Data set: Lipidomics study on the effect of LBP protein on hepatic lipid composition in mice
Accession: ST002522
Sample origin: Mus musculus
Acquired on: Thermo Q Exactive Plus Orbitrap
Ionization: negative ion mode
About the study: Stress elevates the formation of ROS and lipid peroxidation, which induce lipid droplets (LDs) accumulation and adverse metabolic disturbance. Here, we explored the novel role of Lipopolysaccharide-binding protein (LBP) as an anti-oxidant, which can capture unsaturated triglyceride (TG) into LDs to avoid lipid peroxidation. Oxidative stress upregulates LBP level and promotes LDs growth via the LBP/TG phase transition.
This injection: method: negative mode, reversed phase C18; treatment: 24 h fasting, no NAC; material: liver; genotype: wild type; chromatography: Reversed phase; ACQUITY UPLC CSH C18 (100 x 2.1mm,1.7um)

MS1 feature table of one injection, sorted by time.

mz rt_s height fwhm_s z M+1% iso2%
976.739 764 8.0e4 9 - - -
706.598 764 7.9e4 11 - - -
723.559 764 7.5e4 7 - - -
767.492 764 6.5e4 6 - - -
685.590 764 5.9e4 9 - - -
801.520 764 5.9e4 6 - - -
204.940 764 5.6e4 38 - - -
1160.723 764 5.4e4 31 - - -
832.622 766 3.4e5 7 1 66 -
1031.733 766 1.4e5 11 1 66 -
870.549 766 6.3e4 38 1 57 -
756.592 767 3.6e5 11 1 40 -
606.584 767 3.1e5 7 1 36 -
868.688 767 1.9e5 6 - - -
1057.749 767 1.5e5 10 1 64 26
730.576 767 1.1e5 7 1 56 -
898.690 767 5.7e4 15 - - -
822.601 767 5.5e4 20 - - -
734.496 768 1.6e5 6 1 40 -
686.510 768 1.5e5 6 1 33 110
698.586 768 1.0e5 10 - - -
764.571 768 9.8e4 10 1 59 -
1166.771 768 6.1e4 17 - - -
751.506 768 5.8e4 6 - - -
214.997 768 5.5e4 41 - - -
1000.739 770 2.9e5 7 1 63 24
704.621 771 9.8e5 7 1 48 12
806.607 771 5.9e5 7 1 55 -
694.594 771 2.9e5 8 - - -
721.612 771 1.6e5 10 - - -
772.611 771 1.4e5 8 1 61 -
818.598 771 1.3e5 6 - - -
874.700 773 8.5e5 6 1 53 15
708.616 773 2.8e5 15 - - -
888.671 773 2.5e5 8 1 43 17
956.652 773 2.1e5 6 1 69 -
978.649 773 1.8e5 6 1 50 -
796.665 773 1.5e5 7 1 49 -
527.447 773 1.5e5 7 1 41 -
864.669 773 1.3e5 7 - - -
1044.760 773 1.2e5 7 1 57 -
942.687 773 1.1e5 6 - - -
1165.764 773 1.0e5 31 - - -
872.677 773 1.0e5 7 - - -
881.684 773 9.2e4 6 1 53 -
210.668 773 8.4e4 6 - - -
734.593 773 6.3e4 11 - - -
699.590 773 6.3e4 14 - - -
866.670 773 6.1e4 6 - - -
1195.780 773 5.5e4 6 - - -
847.691 774 9.7e5 7 1 53 12
1131.766 774 1.5e5 6 1 61 28
915.681 774 1.3e5 7 1 50 -
714.626 774 1.2e5 6 - - -
726.628 774 1.1e5 6 - - -
656.576 774 5.8e4 11 - - -
671.577 775 5.8e5 6 1 27 -
717.615 775 3.8e5 7 1 51 17
1026.754 775 3.1e5 10 1 67 22
632.599 775 2.2e5 7 1 38 -
862.655 775 1.5e5 7 1 55 -
384.935 775 1.5e5 20 - - -
452.923 775 1.3e5 20 - - -
712.526 775 1.3e5 6 - - -
722.630 775 7.2e4 6 - - -
926.783 775 6.3e4 6 - - -
1208.721 775 6.3e4 25 - - -
265.148 777 8.5e5 8 1 14 -
1086.729 777 7.2e5 6 1 59 -
885.707 777 7.0e5 8 1 62 18
758.608 777 3.6e5 11 1 46 -
248.961 777 2.6e5 22 - - -
1007.733 777 2.6e5 10 1 67 -
316.948 777 2.2e5 22 - - -
972.735 777 2.0e5 7 1 63 -
732.591 777 1.3e5 8 1 50 -
720.615 777 1.2e5 7 - - -
367.906 777 1.1e5 28 - - -
782.609 777 8.2e4 24 - - -
378.918 777 7.5e4 21 - - -
242.943 777 6.8e4 27 - - -
446.906 777 5.9e4 7 - - -
325.217 777 5.6e4 43 - - -
435.894 777 5.3e4 20 - - -
766.539 778 4.8e5 90 - - -
208.065 778 4.3e5 7 - - -
684.547 778 3.9e5 7 - - -
1033.748 778 2.8e5 7 1 71 27
641.537 778 1.8e5 6 - - -
750.590 778 1.1e5 4 - - -
695.458 778 8.5e4 6 - - -
696.462 778 6.9e4 7 - - -
387.114 778 6.5e4 17 - - -
480.309 778 5.9e4 25 - - -
277.144 778 5.6e4 28 - - -
773.410 780 9.6e4 6 - - -
739.512 780 7.6e4 44 - - -
220.146 780 7.2e4 12 - - -
338.197 780 6.6e4 21 - - -
481.332 780 5.5e4 15 - - -
610.542 780 5.5e4 43 - - -
808.622 781 2.5e5 7 1 50 -
876.683 781 2.5e5 13 1 72 -
943.654 781 2.3e5 10 1 65 -
989.648 781 2.1e5 10 1 53 -
973.669 781 1.3e5 10 1 72 39
860.155 781 1.1e5 8 - - -
859.251 781 8.7e4 7 - - -
768.547 781 8.7e4 19 - - -
214.923 782 1.1e6 8 2 15 -
849.663 782 8.9e5 11 1 47 37
215.174 782 5.9e5 8 - - -
214.929 782 4.6e5 8 2 14 -
1742.371 782 3.0e5 8 1 114 67
938.689 782 2.5e5 8 1 55 -
215.180 782 2.5e5 8 - - -
1046.627 782 1.6e5 8 1 55 -
1005.618 782 1.4e5 6 - - -
1004.616 782 9.0e4 11 - - -
902.697 782 8.8e4 8 - - -
1007.626 782 8.2e4 7 - - -
227.092 782 6.2e4 25 - - -
255.160 782 6.0e4 55 - - -
231.920 782 6.0e4 8 - - -
271.191 782 5.9e4 47 - - -
270.215 782 5.8e4 35 - - -
711.560 784 8.7e5 7 1 37 10
737.576 784 2.6e5 7 - - -
710.564 784 2.0e5 8 - - -
1076.772 784 1.4e5 8 1 86 -
667.551 784 8.3e4 6 - - -
377.273 784 8.2e4 50 - - -
211.097 784 7.4e4 40 - - -
736.577 784 6.2e4 5 - - -
728.641 785 3.4e5 7 1 43 -
712.645 785 1.5e5 5 - - -
859.535 785 8.1e4 14 - - -
361.163 785 7.6e4 21 - - -
1011.640 785 7.1e4 12 - - -
995.667 787 8.1e5 17 1 51 20
872.685 787 1.9e5 5 1 52 -
917.651 787 1.8e5 15 1 72 56
681.624 787 1.5e5 5 - - -
1012.656 787 6.1e4 7 - - -
976.739 788 1.2e5 7 1 55 -
1053.774 788 1.2e5 7 - - -
1063.655 789 3.0e5 15 - - -
985.640 789 1.0e5 7 1 59 -
1192.785 789 9.0e4 22 - - -
1065.660 789 6.2e4 7 - - -
654.605 791 6.6e5 6 1 39 -
1084.768 791 8.8e4 4 - - -
670.585 791 7.5e4 6 - - -
1059.760 791 7.2e4 6 - - -
1107.765 791 6.7e4 4 - - -
1131.640 792 1.9e5 8 - - -
724.645 792 1.9e5 6 - - -
692.951 793 6.2e5 9 - - -
736.644 793 4.4e5 8 1 50 -
940.800 793 4.2e5 7 - - -
728.537 793 4.0e5 12 - - -
791.539 793 3.6e5 9 - - -
914.690 793 3.4e5 7 - - -
786.629 793 3.3e5 7 - - -
1302.220 795 8.1e5 6 1 79 -
316.948 795 6.9e5 12 - - -
771.641 795 5.3e5 7 1 47 -
384.935 795 4.6e5 12 - - -
735.633 795 4.6e5 7 - - -
734.630 795 4.5e5 8 - - -
726.539 795 4.2e5 8 - - -
720.616 795 3.3e5 9 - - -
378.919 795 1.6e5 14 - - -
242.943 795 1.2e5 18 - - -
718.614 796 6.6e5 7 - - -
774.527 796 4.3e5 7 - - -
729.543 796 3.5e5 8 - - -
676.625 796 3.3e5 12 - - -
281.248 796 2.3e5 614 - - -
310.931 796 1.3e5 7 - - -
301.220 798 5.6e5 14 - - -
248.961 798 5.3e5 11 - - -
1314.224 799 5.4e5 5 - - -
1289.214 799 5.1e5 5 - - -
914.782 799 3.0e5 8 - - -
1052.770 799 2.2e5 19 - - -
717.618 799 1.5e5 14 - - -
283.191 799 1.4e5 26 - - -
700.527 800 4.3e5 5 - - -
666.917 800 4.2e5 5 - - -
702.524 800 2.7e5 9 1 71 -
301.227 800 2.5e5 8 - - -
1083.764 800 1.8e5 10 - - -
778.587 801 2.1e5 6 - - -
704.630 801 1.9e5 6 - - -
718.638 803 8.9e5 7 1 42 -
992.664 803 5.6e5 6 1 43 -
810.682 803 3.6e5 6 - - -
214.172 803 1.8e5 7 - - -
970.666 804 2.3e5 6 - - -
